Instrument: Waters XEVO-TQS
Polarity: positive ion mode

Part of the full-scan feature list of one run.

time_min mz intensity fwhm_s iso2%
1.85 326.049 1.3e7 7 -
1.85 415.158 1.2e7 10 -
1.87 760.683 1.4e7 101 -
1.87 760.939 1.2e7 22 -
1.89 569.939 1.3e7 18 -
1.91 305.692 1.3e7 33 -
1.92 571.347 1.3e7 15 -
1.94 349.351 1.3e7 15 -
1.94 485.700 1.3e7 24 -
1.96 834.354 1.5e7 124 -
1.96 542.670 1.2e7 14 -
1.96 541.902 1.2e7 16 -
1.96 488.005 1.2e7 5 -
1.99 760.619 1.4e7 119 -
2.01 401.907 1.2e7 16 -
2.03 686.819 1.3e7 49 -
2.03 570.771 1.2e7 29 -
2.05 415.030 1.2e7 14 -
2.05 571.411 1.1e7 8 -
2.06 139.753 1.2e7 8 -
2.06 687.011 1.2e7 39 -
2.10 687.075 1.3e7 36 -
2.10 414.966 1.2e7 18 -
2.12 240.586 1.3e7 18 -
2.12 761.131 1.2e7 11 -
2.12 331.555 1.2e7 12 -
2.13 325.985 1.4e7 40 -
2.15 516.810 1.2e7 15 -
2.17 326.049 1.4e7 33 -
2.19 371.180 1.3e7 22 -
2.20 760.747 1.4e7 92 -
2.24 535.501 1.2e7 10 -
2.26 371.116 1.2e7 28 -
2.28 541.902 1.2e7 25 -
2.28 370.924 1.1e7 6 -
2.29 488.453 1.4e7 10 -
2.29 485.700 1.4e7 8 -
2.29 415.350 1.1e7 10 -
2.31 760.939 1.4e7 14 -
2.31 415.222 1.2e7 37 -
2.33 457.663 1.5e7 30 -
2.35 139.689 1.2e7 21 -
2.36 393.201 1.2e7 12 -
2.36 348.711 1.1e7 10 -
2.36 834.482 1.1e7 14 -
2.36 415.030 1.1e7 15 -
2.36 542.670 1.1e7 16 -
2.38 326.561 1.1e7 21 -
2.38 392.817 1.1e7 5 -
2.40 349.351 1.3e7 39 -
2.42 362.794 1.3e7 57 -
2.43 687.203 1.0e7 6 -
2.47 388.720 1.2e7 10 -
2.47 139.625 1.1e7 12 -
2.49 760.875 1.2e7 56 -
2.49 535.629 1.1e7 7 -
2.50 326.433 1.2e7 35 -
2.52 611.545 1.1e7 15 -
2.54 686.563 1.1e7 7 -
2.54 761.131 1.0e7 4 -
2.54 535.949 1.0e7 10 -
2.56 761.003 1.1e7 23 -
2.58 612.185 1.2e7 13 -
2.58 325.985 1.1e7 13 -
2.59 415.094 1.3e7 32 -
2.61 393.265 1.2e7 13 -
2.65 487.941 1.2e7 10 -
2.65 760.939 1.1e7 12 -
2.66 485.700 1.1e7 7 -
2.68 570.707 1.1e7 26 -
2.68 831.346 1.1e7 15 -
2.70 326.049 1.3e7 14 -
2.70 611.225 1.1e7 13 -
2.70 270.098 1.1e7 5 -
2.72 612.121 1.1e7 10 -
2.72 393.073 1.1e7 15 -
2.77 240.586 1.1e7 10 -
2.77 415.158 1.0e7 10 -
2.79 760.811 1.2e7 16 -
2.80 535.821 9.7e6 11 -
2.82 239.754 1.1e7 4 -
2.86 611.161 1.1e7 6 -
2.86 761.131 1.1e7 11 -
2.88 348.711 1.1e7 11 -
2.88 760.939 1.1e7 10 -
2.88 393.137 1.0e7 8 -
2.88 686.819 1.0e7 7 -
2.89 269.458 1.1e7 6 -
2.89 415.094 1.0e7 10 -
2.91 349.287 1.2e7 18 -
2.91 834.290 1.1e7 10 -
2.91 687.011 1.1e7 14 -
2.93 415.030 1.2e7 12 -
2.95 686.755 9.7e6 7 -
2.96 362.858 1.1e7 12 -
3.00 401.971 1.2e7 11 -
3.00 800.047 9.4e6 7 -
3.02 460.608 1.1e7 15 -
3.03 760.619 1.2e7 15 -
3.03 610.841 1.1e7 6 -
3.05 415.222 1.2e7 11 -
3.05 268.626 1.1e7 6 -
3.09 326.113 1.1e7 6 -
3.09 349.351 1.0e7 6 -
3.12 326.561 1.2e7 8 -
3.16 760.683 1.1e7 23 -
3.16 799.599 1.1e7 12 -
3.18 799.407 1.1e7 7 -
3.18 541.966 1.0e7 6 -
3.23 460.543 1.2e7 35 -
3.25 269.394 1.0e7 4 -
3.25 326.433 9.8e6 6 -
3.26 799.727 1.2e7 8 -
3.28 415.094 1.1e7 15 -
3.28 799.535 1.0e7 6 -
3.30 356.649 9.9e6 7 -
3.33 610.393 1.1e7 6 -
3.35 760.619 1.1e7 7 -
3.35 834.162 1.1e7 7 -
3.39 128.997 1.0e7 11 -
3.42 799.215 1.4e7 17 -
3.42 570.067 1.1e7 18 -
3.42 349.351 9.9e6 8 -
3.44 144.619 1.3e7 29 -
3.46 402.291 1.2e7 36 -
3.46 129.125 1.1e7 12 -
3.49 362.794 1.2e7 5 -
3.49 348.775 1.1e7 14 -
3.49 799.663 1.0e7 15 -
3.53 542.542 1.1e7 11 -
3.53 402.035 1.1e7 10 -
3.53 516.746 1.0e7 15 -
3.56 326.305 1.0e7 13 -
3.58 516.682 1.3e7 25 -
3.58 799.919 1.0e7 6 -
3.60 799.279 1.3e7 36 -
3.60 799.599 1.2e7 11 -
3.62 798.447 1.1e7 14 -
3.63 610.265 1.1e7 8 -
3.65 145.195 1.4e7 113 -
3.65 349.031 1.2e7 72 -
3.65 144.555 1.1e7 35 -
3.67 144.875 1.5e7 206 -
3.67 349.287 1.3e7 33 -
3.69 760.427 1.3e7 7 -
3.70 570.131 1.1e7 25 -
3.70 516.746 1.1e7 7 -
3.72 760.683 1.2e7 8 -
3.74 542.030 1.3e7 18 -
3.74 760.811 1.1e7 14 -
3.76 570.579 1.2e7 12 -
3.76 128.677 1.1e7 7 -
3.77 387.760 1.0e7 13 -
3.79 348.839 1.0e7 14 -
3.81 799.855 1.1e7 10 -
3.83 388.656 1.2e7 16 -
3.83 402.419 1.1e7 11 -
3.83 415.158 1.0e7 15 -
3.85 799.727 1.2e7 7 -
3.85 326.305 1.0e7 21 -
3.86 760.427 1.0e7 7 -
3.88 542.606 1.0e7 12 -
3.88 402.099 1.0e7 16 -
3.90 262.480 1.4e7 56 -
3.90 180.471 9.6e6 5 -
3.92 833.586 1.4e7 20 -
3.92 760.491 1.1e7 14 -
3.95 144.683 1.5e7 135 -
3.95 833.330 1.2e7 34 -
3.95 799.599 9.9e6 11 -
3.97 487.877 1.1e7 13 -
4.00 570.259 1.2e7 17 -
4.00 570.323 1.2e7 20 -
4.02 798.383 1.2e7 13 -
4.04 349.287 1.2e7 13 -
4.04 833.970 1.2e7 13 -
4.04 542.158 1.1e7 18 -
4.06 349.223 1.4e7 65 -
4.06 359.146 1.2e7 26 -
4.06 609.753 1.2e7 63 -
4.09 799.535 1.3e7 41 -
4.09 833.202 1.2e7 38 -
4.13 542.414 1.1e7 15 -
4.15 610.073 1.3e7 34 -
4.16 144.619 1.3e7 25 -
4.18 348.967 1.2e7 31 -
4.20 144.555 1.3e7 18 -
4.20 349.159 1.2e7 7 -
4.20 402.099 1.0e7 13 -
4.22 516.682 1.3e7 16 -
4.22 799.727 1.1e7 18 -
4.23 402.419 1.1e7 14 -
4.25 129.189 1.2e7 44 -
4.25 570.131 1.2e7 7 -
4.25 833.522 1.1e7 11 -
4.29 833.650 1.1e7 7 -
4.32 542.222 1.3e7 39 -
4.32 305.692 1.0e7 19 -
4.34 402.291 1.3e7 25 -
4.34 686.243 1.2e7 14 -
4.34 402.163 1.1e7 19 -
4.36 128.933 1.4e7 91 -
4.36 460.223 1.3e7 44 -
4.36 250.765 1.1e7 6 -
4.36 250.957 1.1e7 10 -
4.37 181.367 1.5e7 112 -
4.37 128.613 1.1e7 13 -
4.39 250.637 1.0e7 6 -
4.41 179.382 1.3e7 10 -
4.43 250.893 1.1e7 15 -
4.46 460.480 1.3e7 20 -
4.46 760.811 1.1e7 11 -
4.48 833.394 1.2e7 7 -
4.48 402.035 1.0e7 15 -
4.48 161.969 1.0e7 13 -
4.50 356.393 1.2e7 10 -
4.52 129.061 1.5e7 96 -
4.52 542.158 1.2e7 21 -
4.53 357.161 1.2e7 35 -
4.55 349.159 1.2e7 15 -
4.55 542.030 1.2e7 12 -
4.55 800.047 1.1e7 17 -
4.55 460.543 1.1e7 8 -
4.55 542.094 1.1e7 19 -
4.55 348.903 1.1e7 10 -
4.57 128.805 1.5e7 73 -
4.57 542.414 1.3e7 47 -
4.59 128.677 1.3e7 51 -
4.60 128.613 1.3e7 23 -
4.62 833.330 1.2e7 13 -
4.62 359.210 1.1e7 14 -
4.64 253.069 1.2e7 8 -
4.64 402.163 1.2e7 15 -
4.66 362.794 1.3e7 72 -
4.66 402.227 1.2e7 28 -
4.66 144.619 1.2e7 7 -
4.66 686.307 1.1e7 12 -
4.66 334.756 1.1e7 13 -
4.67 129.125 1.4e7 63 -
4.67 516.362 1.3e7 47 -
4.67 268.562 1.1e7 15 -
4.69 305.692 1.1e7 15 -
4.69 144.555 1.1e7 11 -
4.71 402.035 1.2e7 6 -
4.71 402.099 1.1e7 31 -
4.71 800.111 1.1e7 17 -
4.73 128.741 1.4e7 62 -
4.73 542.350 1.3e7 19 -
4.73 833.202 1.1e7 16 -
4.73 542.030 1.0e7 10 -
4.74 833.266 1.1e7 7 -
4.76 800.367 1.2e7 10 -
4.78 402.419 1.2e7 13 -
4.80 357.161 1.3e7 21 -
4.80 402.227 1.2e7 14 -
4.80 800.303 1.1e7 23 -
4.80 402.355 1.1e7 19 -
4.80 387.760 1.0e7 15 -
4.82 570.323 1.1e7 8 -
4.83 516.234 1.4e7 17 -
4.83 516.426 1.3e7 26 -
4.83 516.554 1.2e7 18 -
4.85 833.458 1.0e7 10 -
4.87 144.619 1.2e7 17 -
4.87 460.480 1.1e7 10 -
4.87 253.069 1.1e7 7 -
4.89 356.457 1.5e7 160 -
4.89 348.967 1.1e7 10 -
4.89 542.478 1.1e7 11 -
4.89 800.943 1.1e7 7 -
4.89 362.794 1.0e7 6 -
4.90 609.625 1.2e7 44 -
4.92 402.035 1.2e7 13 -
4.94 683.362 1.2e7 12 -
4.96 833.330 1.1e7 5 -
4.97 516.618 1.2e7 10 -
4.97 760.811 1.2e7 11 -
4.99 833.074 1.4e7 26 -
4.99 832.626 1.2e7 16 -
4.99 609.689 1.2e7 54 -
4.99 833.522 1.2e7 17 -
5.01 516.490 1.2e7 35 -
5.01 161.777 1.1e7 13 -
5.03 358.249 1.3e7 29 -
5.03 356.393 1.3e7 37 -
5.03 516.234 1.2e7 7 -
5.04 542.350 1.3e7 33 -
5.04 760.619 1.3e7 17 -
5.04 761.003 1.1e7 5 -
5.06 833.586 1.0e7 7 -
5.08 800.559 1.3e7 14 -
5.08 761.067 1.2e7 14 -
5.08 800.815 1.1e7 8 -
5.08 460.031 9.9e6 6 -
5.10 402.355 1.2e7 14 -
5.12 800.367 1.2e7 18 -
5.13 402.227 1.1e7 4 -
5.15 799.663 1.5e7 110 -
5.15 799.983 1.3e7 129 -
5.15 516.426 1.3e7 19 -
5.15 610.265 1.1e7 5 -
5.19 833.266 1.1e7 7 -
5.20 760.747 1.1e7 14 -
5.22 799.599 1.5e7 129 -
5.22 800.495 1.2e7 15 -
5.24 305.692 1.0e7 7 -
5.26 578.324 1.0e7 10 -
5.27 534.029 1.1e7 24 -
5.31 799.791 1.5e7 114 -
5.31 542.094 1.1e7 10 -
5.33 402.291 1.4e7 56 -
5.33 609.625 1.2e7 24 -
5.33 833.458 1.2e7 19 -
5.34 445.821 1.0e7 12 -
5.36 162.161 1.4e7 26 -
5.36 161.713 1.2e7 16 -
5.38 833.138 1.3e7 32 -
5.38 800.303 1.0e7 10 -
5.40 578.196 1.2e7 19 -
5.42 402.227 1.4e7 25 -
5.42 610.201 1.2e7 75 -
5.42 161.841 1.2e7 18 -
5.43 761.067 1.3e7 18 -
5.43 534.285 1.3e7 30 -
5.43 800.879 1.2e7 13 -
5.43 761.195 1.1e7 10 -
5.45 516.490 1.3e7 7 -
5.45 833.074 1.2e7 29 -
5.47 578.324 1.1e7 12 -
5.47 800.559 1.0e7 6 -
5.49 800.047 1.3e7 48 -
5.49 542.350 1.3e7 25 -
5.50 760.875 1.3e7 32 -
5.50 798.319 1.3e7 8 -
5.50 578.260 1.2e7 8 -
5.50 686.499 1.1e7 11 -
5.52 162.225 1.4e7 28 -
5.52 460.031 1.1e7 10 -
5.54 686.435 1.1e7 8 -
5.56 179.382 1.4e7 73 -
5.56 534.349 1.3e7 21 -
5.56 683.362 1.2e7 6 -
5.57 516.106 1.2e7 11 -
5.57 533.837 1.1e7 7 -
5.59 799.727 1.5e7 98 -
5.63 533.965 1.3e7 31 -
5.64 542.222 1.3e7 21 -
5.66 542.286 1.5e7 67 -
5.66 515.978 1.3e7 17 -
5.66 622.106 1.2e7 5 -
5.66 445.757 1.1e7 8 -
5.66 144.683 1.1e7 8 -
5.68 161.905 1.3e7 54 -
5.68 800.175 1.2e7 29 -
5.70 610.009 1.4e7 143 -
5.70 161.713 1.3e7 6 -
5.70 534.413 1.2e7 8 -
5.70 490.117 1.2e7 11 -
5.70 446.077 1.2e7 14 -
5.71 489.925 1.1e7 13 -
5.73 831.538 1.4e7 62 -
5.73 445.949 1.3e7 8 -
5.73 490.309 1.2e7 5 -
5.77 610.073 1.5e7 90 -
5.77 610.137 1.4e7 49 -
5.77 356.393 1.3e7 53 -
5.77 761.195 1.1e7 6 -
5.79 402.099 1.3e7 58 -
5.79 578.004 1.3e7 21 -
5.79 402.419 1.3e7 40 -
5.79 252.493 1.2e7 14 -
5.79 490.181 1.1e7 14 -
5.82 622.170 1.2e7 13 -
5.84 460.095 1.1e7 8 -
5.86 609.945 1.4e7 108 -
5.86 686.371 1.3e7 69 -
5.89 800.111 1.2e7 10 -
5.91 799.855 1.4e7 110 -
5.91 577.940 1.3e7 23 -
5.91 686.435 1.1e7 7 -
5.93 800.047 1.4e7 11 -
5.93 251.213 1.2e7 11 -
5.94 489.989 1.2e7 28 -
5.96 402.035 1.3e7 32 -
5.98 161.713 1.3e7 35 -
5.98 515.978 1.2e7 19 -
6.00 402.163 1.5e7 94 -
6.01 402.355 1.4e7 31 -
6.01 578.388 1.3e7 14 -
6.01 357.161 1.3e7 10 -
6.01 144.811 1.2e7 32 -
6.01 609.689 1.2e7 39 -
6.03 833.074 1.5e7 26 -
6.05 516.234 1.2e7 7 -
6.07 516.042 1.2e7 7 -
6.09 144.875 1.3e7 10 -
6.09 144.747 1.2e7 17 -
6.12 832.498 1.5e7 61 -
6.12 799.663 1.4e7 42 -
6.12 402.227 1.3e7 28 -
